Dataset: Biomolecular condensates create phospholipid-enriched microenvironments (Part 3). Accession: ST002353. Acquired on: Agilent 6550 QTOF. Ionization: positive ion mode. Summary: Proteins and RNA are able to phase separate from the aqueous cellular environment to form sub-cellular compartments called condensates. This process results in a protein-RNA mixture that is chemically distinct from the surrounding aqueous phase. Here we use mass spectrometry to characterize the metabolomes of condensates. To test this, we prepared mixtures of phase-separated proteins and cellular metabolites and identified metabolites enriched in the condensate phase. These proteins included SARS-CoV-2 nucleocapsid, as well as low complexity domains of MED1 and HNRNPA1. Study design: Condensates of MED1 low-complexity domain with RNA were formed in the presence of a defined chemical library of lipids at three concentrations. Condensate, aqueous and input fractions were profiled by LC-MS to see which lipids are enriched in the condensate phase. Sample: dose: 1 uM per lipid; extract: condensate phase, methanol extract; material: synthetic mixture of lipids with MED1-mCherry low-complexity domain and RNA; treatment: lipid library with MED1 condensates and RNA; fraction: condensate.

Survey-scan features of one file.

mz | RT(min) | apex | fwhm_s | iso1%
473.318 | 1.36 | 1.1e5 | 5 | 37
637.306 | 1.36 | 8.2e4 | 6 | 38
710.207 | 1.36 | 7.0e4 | 5 | 47
487.332 | 1.36 | 5.5e4 | 4 | 33
458.218 | 1.37 | 9.2e4 | 5 | -
502.318 | 1.39 | 1.9e6 | 5 | 29
485.291 | 1.39 | 1.8e6 | 5 | 29
543.344 | 1.39 | 1.6e5 | 5 | 34
337.201 | 1.39 | 9.7e4 | 5 | -
133.101 | 1.39 | 5.2e4 | 5 | -
452.323 | 1.41 | 5.1e5 | 5 | 23
392.255 | 1.41 | 3.6e5 | 6 | -
366.373 | 1.42 | 6.3e4 | 12 | -
393.288 | 1.44 | 2.0e7 | 11 | 28
376.261 | 1.44 | 9.1e6 | 10 | 21
751.513 | 1.44 | 2.2e6 | 6 | 44
768.539 | 1.44 | 5.6e5 | 6 | 46
773.494 | 1.44 | 9.6e4 | 6 | 45
421.319 | 1.44 | 5.5e4 | 9 | -
338.343 | 1.46 | 5.4e6 | 12 | 21
226.180 | 1.46 | 6.6e5 | 10 | 15
675.677 | 1.46 | 4.9e5 | 10 | 50
244.191 | 1.46 | 2.4e5 | 10 | 16
434.313 | 1.46 | 1.9e5 | 24 | 27
398.241 | 1.46 | 1.3e5 | 12 | -
208.169 | 1.46 | 1.2e5 | 16 | -
209.154 | 1.46 | 9.0e4 | 16 | -
198.185 | 1.46 | 6.6e4 | 9 | -
310.310 | 1.49 | 1.0e5 | 11 | -
354.336 | 1.49 | 7.8e4 | 10 | -
399.248 | 1.49 | 6.9e4 | 9 | -
415.212 | 1.51 | 7.4e5 | 8 | 27
432.238 | 1.51 | 3.2e5 | 8 | 27
352.321 | 1.51 | 2.1e5 | 8 | 24
311.186 | 1.51 | 1.6e5 | 4 | -
473.265 | 1.51 | 8.8e4 | 11 | 29
336.326 | 1.52 | 3.6e5 | 9 | 26
350.324 | 1.52 | 1.4e5 | 8 | 22
387.190 | 1.52 | 9.9e4 | 7 | 23
333.300 | 1.52 | 8.1e4 | 7 | -
334.309 | 1.52 | 5.5e4 | 12 | -
422.383 | 1.54 | 5.1e4 | 6 | -
394.353 | 1.56 | 7.8e5 | 6 | 22
294.206 | 1.56 | 3.0e5 | 5 | 20
448.363 | 1.56 | 2.2e5 | 4 | 30
266.211 | 1.56 | 9.4e4 | 5 | -
277.180 | 1.56 | 5.6e4 | 4 | -
377.326 | 1.57 | 2.9e5 | 6 | 21
492.390 | 1.57 | 2.8e5 | 5 | 29
508.457 | 1.57 | 1.3e5 | 5 | 30
366.321 | 1.59 | 1.3e5 | 5 | 25
466.410 | 1.59 | 1.2e5 | 5 | 30
372.347 | 1.59 | 9.4e4 | 6 | 27
458.348 | 1.59 | 7.6e4 | 6 | 24
380.337 | 1.59 | 7.0e4 | 6 | 33
480.426 | 1.59 | 6.8e4 | 4 | -
349.294 | 1.59 | 6.7e4 | 5 | -
352.310 | 1.60 | 2.9e5 | 4 | 25
335.279 | 1.60 | 1.9e5 | 5 | 21
420.332 | 1.60 | 1.6e5 | 5 | -
330.032 | 1.60 | 8.3e4 | 6 | -
452.394 | 1.60 | 8.0e4 | 5 | 28
444.333 | 1.60 | 5.1e4 | 5 | -
438.380 | 1.62 | 2.0e6 | 5 | 23
228.196 | 1.62 | 9.5e5 | 7 | 14
338.292 | 1.62 | 2.7e5 | 4 | 21
237.112 | 1.62 | 2.6e5 | 11 | 17
552.484 | 1.62 | 2.6e5 | 4 | 33
279.093 | 1.62 | 2.2e5 | 5 | 20
321.263 | 1.62 | 1.8e5 | 5 | -
536.416 | 1.62 | 1.8e5 | 5 | 32
294.178 | 1.62 | 1.5e5 | 11 | -
344.315 | 1.62 | 6.5e4 | 5 | -
211.169 | 1.62 | 5.6e4 | 8 | -
193.158 | 1.62 | 4.8e4 | 7 | -
310.201 | 1.64 | 4.6e5 | 9 | 20
424.363 | 1.64 | 2.1e5 | 5 | 25
502.373 | 1.64 | 1.2e5 | 4 | 33
524.452 | 1.64 | 1.2e5 | 4 | -
214.180 | 1.64 | 5.5e4 | 7 | -
396.332 | 1.66 | 7.3e5 | 4 | 23
410.347 | 1.66 | 4.1e5 | 5 | 24
510.436 | 1.66 | 1.5e5 | 5 | 30
518.360 | 1.66 | 1.3e5 | 4 | -
488.358 | 1.66 | 8.1e4 | 4 | -
496.420 | 1.66 | 7.4e4 | 4 | -
464.357 | 1.66 | 6.8e4 | 4 | -
1071.794 | 1.66 | 6.4e4 | 4 | 114
740.222 | 1.66 | 6.4e4 | 4 | -
580.441 | 1.66 | 6.4e4 | 4 | -
1042.772 | 1.66 | 6.2e4 | 4 | 119
984.731 | 1.66 | 6.2e4 | 4 | -
1013.751 | 1.66 | 6.1e4 | 4 | 124
1101.316 | 1.66 | 6.0e4 | 4 | -
381.986 | 1.66 | 5.7e4 | 11 | -
720.540 | 1.66 | 5.6e4 | 4 | 112
200.164 | 1.66 | 5.4e4 | 5 | -
701.193 | 1.66 | 4.7e4 | 4 | 137
482.405 | 1.67 | 2.0e6 | 4 | 26
181.025 | 1.67 | 9.1e5 | 4 | -
382.316 | 1.67 | 5.0e5 | 4 | 22
596.509 | 1.67 | 3.5e5 | 4 | -
362.058 | 1.67 | 3.1e5 | 4 | -
198.051 | 1.67 | 2.9e5 | 4 | -
208.046 | 1.67 | 2.0e5 | 4 | -
468.389 | 1.67 | 1.8e5 | 4 | -
514.054 | 1.67 | 1.1e5 | 4 | -
239.079 | 1.67 | 1.0e5 | 4 | -
179.019 | 1.67 | 8.0e4 | 5 | -
926.688 | 1.67 | 6.2e4 | 3 | -
955.710 | 1.67 | 5.9e4 | 4 | -
868.647 | 1.67 | 5.8e4 | 3 | -
897.668 | 1.67 | 5.8e4 | 3 | -
839.626 | 1.67 | 5.5e4 | 3 | -
810.605 | 1.67 | 4.7e4 | 3 | -
526.433 | 1.69 | 1.7e6 | 4 | 29
440.359 | 1.69 | 7.5e5 | 3 | 23
454.374 | 1.69 | 4.0e5 | 4 | 25
640.537 | 1.69 | 3.5e5 | 3 | -
569.097 | 1.69 | 2.6e5 | 4 | 24
512.416 | 1.69 | 1.5e5 | 3 | -
546.400 | 1.69 | 8.6e4 | 3 | -
540.446 | 1.69 | 7.1e4 | 4 | -
570.459 | 1.70 | 1.2e6 | 4 | 33
343.260 | 1.70 | 9.7e5 | 4 | 22
426.343 | 1.70 | 4.2e5 | 3 | 23
728.589 | 1.70 | 3.7e5 | 3 | 39
470.369 | 1.70 | 3.5e5 | 3 | 26
498.401 | 1.70 | 3.1e5 | 4 | -
684.563 | 1.70 | 3.0e5 | 4 | -
542.427 | 1.70 | 2.3e5 | 3 | -
575.504 | 1.70 | 1.5e5 | 6 | 39
656.531 | 1.70 | 1.4e5 | 3 | -
556.442 | 1.70 | 1.2e5 | 3 | -
154.086 | 1.70 | 9.3e4 | 35 | -
614.485 | 1.72 | 7.6e5 | 4 | 35
528.412 | 1.72 | 3.8e5 | 4 | 28
603.535 | 1.72 | 1.6e5 | 9 | 45
700.557 | 1.72 | 1.3e5 | 4 | -
549.488 | 1.72 | 1.2e5 | 7 | 39
577.519 | 1.72 | 1.2e5 | 10 | 37
551.503 | 1.72 | 6.3e4 | 12 | 40
220.169 | 1.72 | 5.9e4 | 17 | -
257.221 | 1.72 | 4.9e4 | 3 | -
329.243 | 1.72 | 4.6e4 | 4 | -
772.616 | 1.74 | 2.7e5 | 5 | 46
331.054 | 1.74 | 1.2e5 | 23 | 13
600.468 | 1.74 | 6.9e4 | 6 | 30
315.080 | 1.75 | 5.7e6 | 38 | 10
514.395 | 1.75 | 2.0e5 | 4 | 27
664.461 | 1.75 | 4.5e4 | 6 | -
586.453 | 1.77 | 1.5e5 | 5 | 33
59.059 | 1.77 | 7.4e4 | 50 | -
658.511 | 1.79 | 5.9e5 | 5 | 37
572.438 | 1.79 | 3.1e5 | 4 | 31
744.584 | 1.79 | 1.4e5 | 5 | 43
816.642 | 1.80 | 3.3e5 | 5 | 47
644.495 | 1.80 | 6.6e4 | 4 | -
380.014 | 1.80 | 6.2e4 | 13 | -
722.506 | 1.80 | 4.8e4 | 5 | -
558.421 | 1.82 | 1.3e5 | 6 | 30
630.479 | 1.82 | 9.5e4 | 5 | 36
702.537 | 1.84 | 3.2e5 | 8 | 36
788.609 | 1.85 | 8.3e4 | 7 | 46
616.464 | 1.87 | 1.2e5 | 7 | 34
860.668 | 1.89 | 1.3e5 | 12 | 50
287.197 | 1.95 | 1.3e5 | 8 | 18
221.117 | 1.95 | 1.3e5 | 17 | 16
307.114 | 1.95 | 7.9e4 | 24 | 16
321.315 | 1.95 | 4.9e4 | 20 | 31
602.448 | 1.95 | 4.7e4 | 11 | 37
149.023 | 1.95 | 4.6e4 | 19 | -
310.202 | 1.97 | 5.0e5 | 33 | -
237.112 | 1.97 | 5.0e5 | 18 | 16
294.178 | 1.97 | 2.9e5 | 20 | -
294.205 | 1.97 | 2.6e5 | 32 | -
308.207 | 1.97 | 1.2e5 | 18 | 26
325.201 | 1.97 | 1.2e5 | 29 | 29
277.181 | 1.97 | 6.7e4 | 19 | -
238.144 | 1.97 | 6.1e4 | 31 | -
291.181 | 1.97 | 5.9e4 | 19 | -
292.190 | 1.99 | 7.0e4 | 64 | -
209.117 | 1.99 | 6.5e4 | 23 | -
773.593 | 1.99 | 6.2e4 | 36 | 67
311.191 | 2.02 | 1.8e5 | 49 | -
746.563 | 2.02 | 1.3e5 | 17 | 41
351.227 | 2.02 | 7.2e4 | 39 | -
420.332 | 2.02 | 5.4e4 | 38 | -
792.627 | 2.05 | 1.0e5 | 53 | 58
674.464 | 2.07 | 6.7e4 | 53 | -
660.492 | 2.07 | 5.0e4 | 14 | 39
289.139 | 2.07 | 4.8e4 | 19 | -
266.211 | 2.08 | 7.1e4 | 18 | -
146.080 | 2.13 | 2.3e5 | 15 | 9
904.694 | 2.20 | 7.3e4 | 17 | 51
168.101 | 2.23 | 4.9e4 | 8 | -
372.347 | 2.33 | 9.1e4 | 8 | 23
250.987 | 2.35 | 1.6e5 | 46 | -
304.300 | 2.37 | 4.6e4 | 16 | 24
208.169 | 2.38 | 1.8e5 | 13 | -
276.268 | 2.38 | 9.4e4 | 10 | -
290.284 | 2.38 | 5.7e4 | 11 | -
516.209 | 2.40 | 3.6e5 | 17 | 28
248.237 | 2.40 | 1.3e5 | 9 | 21
378.239 | 2.40 | 7.9e4 | 6 | 25
262.253 | 2.40 | 7.5e4 | 10 | -
521.164 | 2.40 | 7.3e4 | 18 | 28
502.193 | 2.40 | 6.7e4 | 17 | 27
196.169 | 2.40 | 5.1e4 | 13 | 14
360.363 | 2.43 | 7.3e5 | 6 | 27
590.206 | 2.43 | 1.2e5 | 7 | 31
466.175 | 2.43 | 1.1e5 | 8 | 21
220.206 | 2.43 | 1.1e5 | 8 | 17
573.180 | 2.43 | 1.0e5 | 7 | 31
234.221 | 2.43 | 8.9e4 | 8 | 17
603.535 | 2.45 | 3.8e5 | 14 | 44
577.519 | 2.45 | 3.1e5 | 13 | 39
792.576 | 2.45 | 1.8e5 | 9 | 45
575.503 | 2.45 | 1.7e5 | 13 | 40
549.488 | 2.45 | 1.6e5 | 13 | 39
332.331 | 2.45 | 1.3e5 | 6 | 27
766.558 | 2.45 | 9.5e4 | 10 | 44
764.544 | 2.45 | 7.0e4 | 9 | 45
368.388 | 2.45 | 6.8e4 | 5 | 28
775.550 | 2.45 | 6.4e4 | 11 | 49
449.149 | 2.45 | 6.1e4 | 7 | 21
396.420 | 2.45 | 5.1e4 | 5 | -
551.503 | 2.46 | 2.4e5 | 13 | 38
168.011 | 2.46 | 1.2e5 | 13 | 10
312.326 | 2.46 | 9.4e4 | 5 | 23
340.357 | 2.46 | 8.3e4 | 5 | 27
206.190 | 2.46 | 6.0e4 | 8 | -
563.503 | 2.46 | 4.7e4 | 14 | 39
284.295 | 2.48 | 8.5e4 | 6 | 21
288.181 | 2.48 | 6.4e4 | 35 | 20
192.174 | 2.48 | 5.4e4 | 6 | -
250.144 | 2.48 | 5.1e4 | 6 | -
350.058 | 2.50 | 1.2e5 | 5 | 16
206.102 | 2.50 | 9.8e4 | 19 | 15
242.284 | 2.50 | 8.1e4 | 4 | -
219.174 | 2.52 | 1.9e5 | 4 | -
262.180 | 2.52 | 1.7e5 | 5 | 18
220.173 | 2.52 | 4.9e4 | 4 | -
266.212 | 2.53 | 2.0e5 | 5 | 16
198.128 | 2.53 | 1.2e5 | 5 | 20
288.289 | 2.53 | 4.6e4 | 5 | -
279.207 | 2.55 | 8.7e5 | 4 | 16
555.293 | 2.55 | 8.0e4 | 15 | -
348.043 | 2.55 | 7.4e4 | 8 | -
254.175 | 2.55 | 4.8e4 | 6 | -
277.192 | 2.56 | 3.4e6 | 5 | 16
282.207 | 2.56 | 7.3e4 | 5 | -
295.203 | 2.56 | 7.2e4 | 10 | -
130.159 | 2.56 | 6.7e4 | 4 | -
170.117 | 2.58 | 1.4e5 | 7 | 13
275.175 | 2.58 | 4.5e4 | 4 | -
198.148 | 2.60 | 5.7e4 | 5 | -
292.115 | 2.61 | 4.9e4 | 25 | -
557.097 | 2.63 | 1.0e5 | 4 | -
164.038 | 2.65 | 1.2e5 | 12 | -
331.260 | 2.65 | 1.1e5 | 18 | -
100.039 | 2.65 | 1.1e5 | 13 | -
526.884 | 2.65 | 5.2e4 | 8 | 64
293.100 | 2.68 | 1.8e7 | 23 | 13
160.061 | 2.68 | 1.6e5 | 22 | -
144.066 | 2.70 | 9.5e4 | 14 | -
162.076 | 2.70 | 5.7e4 | 13 | -
151.096 | 2.70 | 4.5e4 | 17 | -
293.174 | 2.71 | 2.2e6 | 19 | 15
237.113 | 2.71 | 4.7e5 | 19 | 15
307.114 | 2.71 | 1.1e5 | 20 | -
321.130 | 2.71 | 1.0e5 | 18 | -
187.072 | 2.71 | 1.0e5 | 17 | -
371.076 | 2.71 | 8.0e4 | 18 | -
251.237 | 2.71 | 7.3e4 | 19 | -
930.191 | 2.71 | 5.7e4 | 154 | -
295.198 | 2.71 | 4.7e4 | 15 | -
158.082 | 2.76 | 1.0e5 | 14 | -
176.092 | 2.78 | 1.7e5 | 14 | 13
192.087 | 2.78 | 1.6e5 | 14 | -
860.667 | 2.80 | 8.3e4 | 18 | 50
174.076 | 2.83 | 1.6e5 | 13 | -
132.066 | 2.83 | 5.6e4 | 25 | -
212.151 | 2.83 | 5.5e4 | 11 | -
195.124 | 2.85 | 7.3e5 | 11 | 10
217.105 | 2.85 | 5.8e4 | 11 | -
131.082 | 2.85 | 5.2e4 | 17 | -
237.123 | 2.96 | 3.5e5 | 21 | -
310.204 | 2.96 | 2.9e5 | 130 | -
307.124 | 2.96 | 8.6e4 | 21 | -
293.182 | 2.98 | 1.7e6 | 21 | 15
294.217 | 2.98 | 1.9e5 | 21 | -
260.175 | 2.98 | 4.6e4 | 21 | -
235.103 | 3.00 | 1.7e5 | 21 | -
790.591 | 3.00 | 1.0e5 | 32 | 41
221.127 | 3.00 | 6.7e4 | 21 | -
331.265 | 3.00 | 5.0e4 | 50 | -
420.334 | 3.00 | 4.8e4 | 164 | -
251.247 | 3.01 | 5.8e4 | 21 | -
121.051 | 3.03 | 6.8e4 | 16 | -
132.075 | 3.04 | 5.0e4 | 21 | -
139.060 | 3.08 | 1.2e5 | 17 | -
904.694 | 3.09 | 9.4e4 | 23 | 52
259.140 | 3.11 | 7.5e4 | 18 | -
293.110 | 3.14 | 1.7e7 | 21 | 13
143.091 | 3.14 | 4.7e4 | 21 | -
277.201 | 3.16 | 1.7e5 | 21 | -
187.081 | 3.16 | 1.1e5 | 21 | -
159.086 | 3.16 | 7.8e4 | 21 | -
220.180 | 3.18 | 4.4e4 | 21 | -
247.102 | 3.19 | 5.0e4 | 21 | -
160.070 | 3.21 | 1.4e5 | 21 | -
266.221 | 3.21 | 4.7e4 | 21 | -
876.663 | 3.21 | 4.6e4 | 24 | 50
279.217 | 3.23 | 4.7e4 | 21 | -
239.152 | 3.33 | 9.1e5 | 10 | 11
256.178 | 3.33 | 2.4e5 | 10 | -
260.166 | 3.33 | 4.7e4 | 186 | -
834.616 | 3.34 | 7.3e4 | 38 | 45
294.211 | 3.36 | 1.4e5 | 7 | -
250.131 | 3.44 | 5.9e4 | 18 | -
949.723 | 3.47 | 4.7e4 | 26 | -
294.209 | 3.52 | 1.4e5 | 5 | -
948.720 | 3.52 | 8.7e4 | 26 | -
60.044 | 3.52 | 4.5e4 | 422 | -
227.176 | 3.81 | 1.4e5 | 22 | 16
300.203 | 3.85 | 8.0e5 | 20 | 15
283.176 | 3.87 | 5.4e5 | 18 | 14
878.642 | 3.87 | 5.0e4 | 44 | 48
305.157 | 3.87 | 4.9e4 | 20 | -
220.171 | 3.87 | 4.9e4 | 102 | -
187.072 | 3.92 | 1.3e5 | 306 | -
131.082 | 3.95 | 7.2e4 | 151 | -
189.087 | 3.97 | 3.0e5 | 270 | -
992.746 | 3.97 | 7.6e4 | 28 | 59
247.093 | 3.99 | 5.7e4 | 269 | -
293.171 | 4.09 | 1.5e6 | 323 | -
159.077 | 4.29 | 9.7e4 | 189 | -
295.104 | 4.30 | 3.7e5 | 295 | -
294.209 | 4.33 | 1.4e5 | 18 | -
208.118 | 4.35 | 8.1e4 | 15 | -
160.061 | 4.42 | 1.6e5 | 271 | -
344.229 | 4.58 | 1.0e6 | 20 | 16
327.202 | 4.58 | 1.8e5 | 21 | 18
1036.772 | 4.58 | 6.7e4 | 35 | 57
196.064 | 4.68 | 1.1e5 | 17 | -
294.210 | 4.70 | 1.3e5 | 6 | -
266.212 | 4.83 | 5.2e4 | 146 | -
265.140 | 4.90 | 8.5e4 | 18 | -
294.209 | 5.09 | 1.4e5 | 7 | -
340.260 | 5.28 | 4.9e4 | 18 | -
1080.798 | 5.29 | 7.6e4 | 24 | 61
744.554 | 5.29 | 7.0e4 | 23 | 46
549.417 | 5.31 | 5.6e4 | 27 | 65
388.255 | 5.34 | 7.0e5 | 17 | 20
371.228 | 5.34 | 4.7e4 | 17 | -
716.523 | 5.36 | 9.7e4 | 22 | 46
690.508 | 5.46 | 9.0e4 | 19 | 43
292.114 | 5.56 | 8.0e4 | 88 | -
294.209 | 5.62 | 1.3e5 | 4 | -
571.430 | 5.79 | 1.3e5 | 14 | 65
1124.825 | 5.79 | 9.3e4 | 13 | 65
516.302 | 5.86 | 4.4e4 | 16 | -
557.415 | 5.92 | 5.9e4 | 14 | 66
432.281 | 5.96 | 5.1e5 | 15 | 21
279.207 | 6.09 | 1.8e5 | 79 | 17
593.444 | 6.17 | 1.8e5 | 14 | 68
1168.850 | 6.17 | 7.9e4 | 13 | 60
321.130 | 6.22 | 1.8e5 | 13 | 14
294.209 | 6.30 | 1.2e5 | 8 | -
579.428 | 6.32 | 8.1e4 | 14 | 65
560.328 | 6.39 | 5.9e4 | 13 | -
476.307 | 6.49 | 4.2e5 | 12 | 22
1212.876 | 6.50 | 5.9e4 | 13 | 64
615.457 | 6.52 | 2.3e5 | 13 | 70
295.200 | 6.60 | 4.6e4 | 244 | -
453.344 | 6.65 | 1.3e5 | 17 | 27
601.441 | 6.67 | 1.0e5 | 13 | 65
277.192 | 6.72 | 1.3e6 | 74 | 18
637.470 | 6.83 | 2.3e5 | 13 | 71
604.354 | 6.83 | 5.8e4 | 11 | -
293.100 | 6.96 | 1.7e7 | 300 | 13
520.333 | 6.96 | 3.0e5 | 12 | 27
623.454 | 6.98 | 9.9e4 | 13 | 66
143.082 | 7.10 | 6.4e4 | 269 | -
659.483 | 7.15 | 2.2e5 | 13 | 73
921.244 | 7.18 | 1.0e5 | 17 | 31
317.057 | 7.20 | 7.0e4 | 18 | -
235.180 | 7.25 | 5.6e4 | 69 | -
648.380 | 7.25 | 5.3e4 | 11 | -
645.467 | 7.28 | 9.9e4 | 11 | 73
134.081 | 7.30 | 1.6e5 | 11 | -
564.360 | 7.41 | 2.5e5 | 12 | 28
681.496 | 7.43 | 2.2e5 | 12 | 79
166.087 | 7.48 | 5.7e4 | 11 | -
235.093 | 7.53 | 4.2e5 | 34 | 10
667.480 | 7.54 | 9.1e4 | 11 | 76
703.509 | 7.68 | 1.7e5 | 12 | 80
371.076 | 7.69 | 1.2e5 | 174 | 18
566.428 | 7.74 | 4.7e4 | 9 | -
